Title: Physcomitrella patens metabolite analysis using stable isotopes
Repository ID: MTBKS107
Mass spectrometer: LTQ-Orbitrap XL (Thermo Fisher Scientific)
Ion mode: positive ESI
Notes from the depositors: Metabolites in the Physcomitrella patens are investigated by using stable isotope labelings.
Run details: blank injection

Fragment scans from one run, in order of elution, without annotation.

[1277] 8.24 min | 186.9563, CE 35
[115.0108,29] [125.0738,23] [129.0075,8] [135.9480,2] [141.0131,1] [142.1449,2] [143.0463,25] [146.0324,100] [163.9271,10] [169.1073,2]

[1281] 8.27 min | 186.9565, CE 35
[97.0793,17] [115.0853,29] [125.0198,24] [129.1362,9] [136.0273,2] [142.9787,29] [145.9761,100] [163.9792,10] [169.1057,2]

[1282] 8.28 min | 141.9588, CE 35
[98.0302,100] [114.0132,10]

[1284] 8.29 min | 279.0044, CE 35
[95.1086,1] [149.1447,10] [167.0159,5] [193.1242,4] [201.2455,5] [203.1635,2] [204.9048,21] [206.9342,3] [221.1848,5] [223.1924,1] [233.0913,4] [235.1974,3] [237.8507,100] [251.0871,1] [252.8178,3] [254.8789,3] [260.1769,3] [260.8510,21] [263.0609,5] [264.0880,4]

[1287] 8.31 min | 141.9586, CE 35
[98.0558,100] [113.9624,11]

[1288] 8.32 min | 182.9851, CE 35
[139.0477,3] [142.0126,100] [159.8464,2] [165.1701,2]

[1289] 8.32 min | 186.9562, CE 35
[97.0715,18] [115.0141,29] [125.0011,24] [129.1273,9] [136.0084,2] [143.0496,25] [146.0136,100] [159.1221,1] [163.9807,11] [168.0611,1] [169.1446,3]

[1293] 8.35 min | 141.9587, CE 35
[98.0709,100] [113.9713,11]

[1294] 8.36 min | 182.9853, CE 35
[139.0371,3] [141.9987,100] [159.9824,2] [165.1527,2]

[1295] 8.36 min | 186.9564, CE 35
[97.1055,17] [114.9699,32] [125.0052,25] [128.9858,10] [136.0776,2] [141.0191,2] [142.9503,23] [145.9558,100] [163.9356,11] [168.1218,1] [169.0455,2]

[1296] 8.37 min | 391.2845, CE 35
[149.0694,100] [167.1060,23] [261.0031,2] [279.1130,24] [349.9169,3] [373.1265,1]

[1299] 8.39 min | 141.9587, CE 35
[98.0484,100] [113.9780,9]

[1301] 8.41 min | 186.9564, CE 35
[88.1212,2] [97.0430,15] [99.1376,1] [115.0077,29] [125.0605,23] [127.1220,1] [129.0752,8] [136.0163,2] [143.0158,25] [146.0006,100] [163.9198,10] [169.1031,2]

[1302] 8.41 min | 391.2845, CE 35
[149.0854,100] [167.0320,21] [259.1669,1] [259.9452,3] [279.0868,25] [298.8676,1] [349.9525,2] [372.8428,2]

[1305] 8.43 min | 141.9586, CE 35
[98.0274,100] [114.0229,10]

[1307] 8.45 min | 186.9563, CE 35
[97.0580,16] [114.9849,33] [125.0383,24] [127.1482,1] [128.9935,10] [136.0011,2] [142.9614,25] [145.9707,100] [159.1637,1] [163.9565,10] [169.1744,3]

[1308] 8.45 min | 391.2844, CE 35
[149.1277,100] [167.0944,24] [259.3240,2] [279.0616,21] [349.7721,1] [373.0354,2] [375.7790,1]

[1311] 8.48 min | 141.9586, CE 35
[98.0260,100] [114.0068,9]

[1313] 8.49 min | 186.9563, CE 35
[88.0549,2] [97.0690,16] [115.0148,30] [125.1060,22] [129.0674,9] [135.9436,1] [142.9340,25] [145.9439,100] [164.0036,10] [169.1793,2]

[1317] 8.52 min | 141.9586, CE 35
[98.0659,100] [114.0154,10]

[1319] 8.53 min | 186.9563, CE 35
[97.0504,17] [99.1043,1] [115.0158,31] [124.9681,24] [129.0010,9] [136.0182,2] [141.0814,1] [142.1564,2] [143.0985,23] [145.9981,100] [158.9859,1] [163.8841,9] [169.1516,3]

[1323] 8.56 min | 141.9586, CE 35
[98.0473,100] [113.9923,11]

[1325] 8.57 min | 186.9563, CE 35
[88.1251,2] [97.0175,16] [99.0926,1] [115.0249,28] [125.0112,22] [129.0576,9] [136.0662,1] [142.1211,2] [142.9870,25] [145.9558,100] [164.0419,10] [169.1377,3]

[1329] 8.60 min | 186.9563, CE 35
[88.0790,2] [97.0659,16] [114.9980,29] [125.0155,24] [128.9585,10] [135.9936,2] [141.0777,1] [142.9594,28] [145.9782,100] [159.1816,1] [163.9336,10] [169.1147,2]

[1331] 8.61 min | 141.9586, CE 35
[98.0567,100] [113.9852,11]

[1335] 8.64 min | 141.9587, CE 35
[98.0540,100] [114.0195,10]

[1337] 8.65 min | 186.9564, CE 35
[97.0686,16] [115.0052,29] [124.9958,24] [127.1164,1] [129.0928,8] [136.0135,2] [142.9480,24] [145.9594,100] [163.9707,9] [169.0734,3]

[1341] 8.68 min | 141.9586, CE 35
[98.0599,100] [114.0009,9]

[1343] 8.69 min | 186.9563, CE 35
[97.0503,17] [115.0034,28] [125.0152,26] [128.9606,9] [135.9627,2] [140.9642,1] [142.9558,28] [145.9845,100] [159.1397,1] [163.9588,10] [169.0167,3]

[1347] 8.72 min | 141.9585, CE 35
[98.0786,100] [114.0038,11]

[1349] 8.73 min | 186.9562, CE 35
[97.0244,16] [99.1213,2] [115.0273,31] [124.9926,23] [129.0674,9] [136.0269,2] [142.9165,27] [145.9581,100] [159.1556,1] [163.9291,10] [169.1383,3]

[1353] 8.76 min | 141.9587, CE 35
[98.0428,100] [114.0323,11]

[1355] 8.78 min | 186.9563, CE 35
[97.0579,16] [114.9958,29] [125.1076,25] [127.0982,1] [129.0561,8] [136.0577,2] [141.1400,1] [143.0669,23] [145.9552,100] [157.0755,1] [159.1756,1] [163.9867,10] [168.1094,1] [169.0528,4]

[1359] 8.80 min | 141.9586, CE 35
[98.0516,100] [114.0116,10]

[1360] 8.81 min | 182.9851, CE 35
[139.0477,4] [142.0017,100] [165.0857,3]

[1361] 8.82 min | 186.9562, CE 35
[97.0604,15] [115.1020,29] [124.9980,26] [127.1193,1] [128.9946,8] [136.0431,2] [141.1009,1] [143.0090,22] [145.9761,100] [163.9860,10] [169.1095,3]

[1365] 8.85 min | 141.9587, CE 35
[98.0690,100] [114.0217,11]

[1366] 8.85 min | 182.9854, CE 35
[139.0744,3] [142.0171,100] [165.0298,2]

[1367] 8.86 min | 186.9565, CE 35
[115.0177,29] [125.0675,26] [129.0637,11] [136.1144,2] [141.0735,1] [142.9412,26] [145.9845,100] [159.1853,1] [163.9922,10] [169.1809,3]

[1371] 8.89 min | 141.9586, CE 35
[98.0706,100] [114.0137,11]

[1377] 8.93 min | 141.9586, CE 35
[98.0356,100] [114.0339,9]

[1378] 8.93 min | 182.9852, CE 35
[139.0107,4] [141.9925,100] [159.9813,2] [165.0615,3]

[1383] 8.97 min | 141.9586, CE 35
[98.0547,100] [114.0090,11]

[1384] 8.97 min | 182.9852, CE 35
[139.1373,3] [142.0267,100] [165.1940,2]

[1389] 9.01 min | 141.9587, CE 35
[98.0686,100] [113.9516,11]

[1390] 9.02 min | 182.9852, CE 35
[139.1230,3] [141.9883,100] [159.9608,2] [165.0193,2]

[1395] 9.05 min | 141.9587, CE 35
[98.0347,100] [114.0252,10]

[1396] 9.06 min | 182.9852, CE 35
[139.0904,3] [141.9748,100] [165.0914,2]

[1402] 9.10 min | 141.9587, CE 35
[98.0249,100] [101.0332,1] [114.0181,10]

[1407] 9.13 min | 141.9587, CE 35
[98.0333,100] [113.9971,10]

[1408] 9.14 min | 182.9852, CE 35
[123.1489,1] [139.1410,3] [142.0149,100] [159.9101,2] [165.1393,2]
